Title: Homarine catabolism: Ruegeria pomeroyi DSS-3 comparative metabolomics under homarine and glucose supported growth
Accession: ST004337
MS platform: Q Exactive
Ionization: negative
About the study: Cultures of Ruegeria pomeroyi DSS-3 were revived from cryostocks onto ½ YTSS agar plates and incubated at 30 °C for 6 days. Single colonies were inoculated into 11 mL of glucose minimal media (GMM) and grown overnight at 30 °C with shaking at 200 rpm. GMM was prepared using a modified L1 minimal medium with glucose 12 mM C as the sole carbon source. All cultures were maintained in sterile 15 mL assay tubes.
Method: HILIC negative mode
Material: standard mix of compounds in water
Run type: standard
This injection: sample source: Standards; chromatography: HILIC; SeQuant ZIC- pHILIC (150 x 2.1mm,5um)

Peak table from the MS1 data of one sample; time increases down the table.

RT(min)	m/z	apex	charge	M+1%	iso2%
13.42	144.056	1.0e5	-	-	-
13.42	96.055	8.9e4	-	-	-
13.42	119.024	8.2e4	-	-	-
13.42	89.013	7.3e4	-	-	-
13.42	116.024	7.3e4	-	-	-
13.42	133.040	6.9e4	-	-	-
13.42	146.035	6.5e4	-	-	-
13.42	201.077	5.9e4	-	-	-
13.42	158.046	5.3e4	-	-	-
13.42	190.073	5.0e4	-	-	-
13.42	185.082	5.0e4	-	-	-
13.42	122.966	4.7e4	-	-	-
13.42	120.019	4.6e4	-	-	-
13.42	166.956	4.2e4	-	-	-
13.42	225.089	4.0e4	-	-	-
13.44	172.062	7.4e4	-	-	-
13.44	171.138	5.3e4	-	-	-
13.45	129.029	4.7e4	-	-	-
13.45	94.029	4.0e4	-	-	-
13.45	84.019	3.9e4	-	-	-
13.47	276.980	6.2e4	-	-	-
13.49	72.992	4.0e4	-	-	-
13.50	149.008	1.0e5	-	-	-
13.50	100.003	4.5e4	-	-	-
13.52	214.081	1.0e5	-	-	-
13.52	76.990	7.1e4	-	-	-
13.54	263.976	5.5e4	-	-	-
13.55	78.958	5.1e4	-	-	-
13.57	68.013	4.4e5	-	-	-
13.57	92.024	3.9e5	-	-	-
13.57	136.051	3.3e5	-	-	-
13.57	82.040	3.3e5	-	-	-
13.57	122.035	2.1e5	-	-	-
13.57	65.997	2.1e5	-	-	-
13.57	66.009	2.1e5	-	-	-
13.57	110.035	2.0e5	-	-	-
13.57	186.078	1.7e5	-	-	-
13.57	138.066	1.6e5	-	-	-
13.57	175.062	1.6e5	-	-	-
13.57	125.035	1.5e5	-	-	-
13.57	108.019	1.4e5	-	-	-
13.57	97.039	1.2e5	-	-	-
13.57	505.988	9.3e4	-	-	-
13.57	140.046	9.2e4	-	-	-
13.57	152.046	7.7e4	-	-	-
13.57	165.077	7.7e4	-	-	-
13.57	164.046	7.7e4	-	-	-
13.57	133.059	6.9e4	-	-	-
13.57	67.029	6.9e4	-	-	-
13.57	161.046	6.9e4	-	-	-
13.57	202.073	6.5e4	-	-	-
13.57	139.050	6.3e4	-	-	-
13.57	69.008	6.2e4	-	-	-
13.57	166.061	5.1e4	-	-	-
13.57	744.073	4.8e4	-	-	-
13.57	161.082	4.7e4	-	-	-
13.57	151.050	4.4e4	-	-	-
13.57	103.039	4.2e4	-	-	-
13.57	234.932	4.2e4	-	-	-
13.57	132.983	3.7e4	-	-	-
13.58	96.976	3.5e5	-	-	-
13.58	527.957	2.6e5	1	24	18
13.58	142.040	3.8e4	-	-	-
13.60	138.030	5.2e4	-	-	-
13.60	103.998	4.1e4	-	-	-
13.62	61.017	3.1e5	-	-	-
13.62	263.475	1.4e5	-	-	-
13.63	309.506	2.7e5	-	-	-
13.63	764.047	6.0e4	-	-	-
13.63	89.023	4.9e4	-	-	-
13.63	144.974	4.4e4	-	-	-
13.65	94.992	4.4e4	-	-	-
13.68	61.037	5.0e4	-	-	-
13.71	61.017	2.7e5	-	-	-
13.71	158.934	5.2e4	-	-	-
13.71	160.952	4.3e4	-	-	-
13.74	338.067	4.9e4	-	-	-
13.74	348.903	4.6e4	-	-	-
13.74	268.104	4.2e4	-	-	-
13.78	61.115	1.6e5	-	-	-
13.78	84.989	4.8e4	-	-	-
13.79	89.023	5.8e4	-	-	-
13.81	139.973	3.7e5	-	-	-
13.81	270.925	2.5e5	-	-	-
13.81	61.026	7.6e4	-	-	-
13.82	139.969	1.5e5	-	-	-
13.82	95.983	9.7e4	-	-	-
13.84	252.915	1.7e5	-	-	-
13.84	61.026	6.9e4	-	-	-
13.85	216.896	8.8e4	-	-	-
13.85	115.039	8.3e4	-	-	-
13.85	129.029	5.9e4	-	-	-
13.85	157.011	5.8e4	-	-	-
13.85	199.170	5.4e4	-	-	-
13.85	97.963	5.1e4	-	-	-
13.85	123.901	4.3e4	-	-	-
13.87	158.007	2.8e5	-	-	-
13.87	63.999	1.0e5	-	-	-
13.87	100.003	5.0e4	-	-	-
13.88	87.019	5.0e4	-	-	-
13.90	148.051	4.6e5	-	-	-
13.90	131.035	4.0e5	-	-	-
13.90	120.056	4.0e5	-	-	-
13.90	121.051	3.9e5	-	-	-
13.90	92.024	3.8e5	-	-	-
13.90	130.040	3.7e5	-	-	-
13.90	61.001	3.6e5	-	-	-
13.90	134.035	3.5e5	-	-	-
13.90	171.067	3.4e5	-	-	-
13.90	157.051	3.4e5	-	-	-
13.90	118.040	3.3e5	-	-	-
13.90	122.035	3.1e5	-	-	-
13.90	150.066	3.0e5	-	-	-
13.90	163.062	3.0e5	-	-	-
13.90	136.939	2.4e5	-	-	-
13.90	133.051	2.4e5	-	-	-
13.90	159.067	2.3e5	-	-	-
13.90	110.035	2.2e5	-	-	-
13.90	107.024	2.2e5	-	-	-
13.90	147.067	2.1e5	-	-	-
13.90	175.062	2.0e5	-	-	-
13.90	282.953	1.9e5	-	-	-
13.90	149.046	1.8e5	-	-	-
13.90	121.040	1.8e5	-	-	-
13.90	189.077	1.7e5	-	-	-
13.90	138.066	1.6e5	-	-	-
13.90	177.077	1.3e5	-	-	-
13.90	108.055	1.3e5	-	-	-
13.90	90.009	1.3e5	-	-	-
13.90	93.008	1.2e5	-	-	-
13.90	187.062	1.1e5	-	-	-
13.90	96.008	1.1e5	-	-	-
13.90	161.046	1.1e5	-	-	-
13.90	173.046	1.0e5	-	-	-
13.90	119.024	9.3e4	-	-	-
13.90	144.056	8.3e4	-	-	-
13.90	165.077	7.5e4	-	-	-
13.90	175.936	6.6e4	-	-	-
13.91	111.055	1.6e5	-	-	-
13.91	336.859	8.8e4	-	-	-
13.93	61.017	4.0e5	-	-	-
13.93	611.144	3.3e5	1	24	-
13.93	140.974	2.0e5	-	-	-
13.94	344.040	3.1e5	2	38	-
13.94	184.985	2.3e5	-	-	-
13.94	333.029	1.0e5	-	-	-
13.94	409.001	7.3e4	-	-	-
13.94	123.965	6.8e4	-	-	-
13.94	78.958	5.6e4	-	-	-
13.96	61.017	3.3e5	-	-	-
13.96	91.021	1.3e5	-	-	-
13.96	81.952	9.0e4	-	-	-
13.96	226.845	7.2e4	-	-	-
13.96	134.915	6.3e4	-	-	-
13.98	236.938	3.3e5	-	-	-
13.98	667.065	1.8e5	-	-	-
13.98	305.069	1.6e5	-	-	-
13.98	95.983	1.0e5	-	-	-
13.99	118.941	4.4e5	-	-	-
13.99	195.926	9.4e4	-	-	-
13.99	196.931	7.7e4	-	-	-
13.99	672.059	6.8e4	-	-	-
14.01	98.963	3.5e5	-	-	-
14.01	61.036	1.4e5	-	-	-
14.01	61.998	1.2e5	-	-	-
14.01	669.061	1.1e5	-	-	-
14.02	196.923	4.1e5	-	-	-
14.04	214.080	1.4e5	-	-	-
14.04	171.138	6.3e4	-	-	-
14.06	65.013	3.2e5	-	-	-
14.06	122.035	2.5e5	-	-	-
14.06	66.008	2.0e5	-	-	-
14.06	99.019	1.2e5	-	-	-
14.06	212.989	1.2e5	-	-	-
14.06	72.008	6.2e4	-	-	-
14.06	123.920	6.0e4	-	-	-
14.06	135.030	5.9e4	-	-	-
14.06	94.029	5.0e4	-	-	-
14.07	107.043	1.9e5	-	-	-
14.07	238.879	4.5e4	-	-	-
14.09	314.864	1.1e5	-	-	-
14.09	160.051	6.6e4	-	-	-
14.10	105.045	3.2e5	-	-	-
14.10	115.075	2.0e5	-	-	-
14.10	193.023	1.2e5	-	-	-
14.10	372.971	7.4e4	-	-	-
14.12	124.050	1.9e5	-	-	-
14.12	152.917	9.6e4	-	-	-
14.12	172.062	7.8e4	-	-	-
14.12	97.963	7.5e4	-	-	-
14.12	110.043	5.3e4	-	-	-
14.13	230.999	5.5e4	-	-	-
14.13	336.847	5.5e4	-	-	-
14.15	294.993	2.1e5	-	-	-
14.15	213.074	1.6e5	-	-	-
14.15	87.008	1.2e5	-	-	-
14.17	175.936	1.1e5	-	-	-
14.17	129.018	6.8e4	-	-	-
14.17	94.992	5.6e4	-	-	-
14.17	677.782	5.1e4	-	-	-
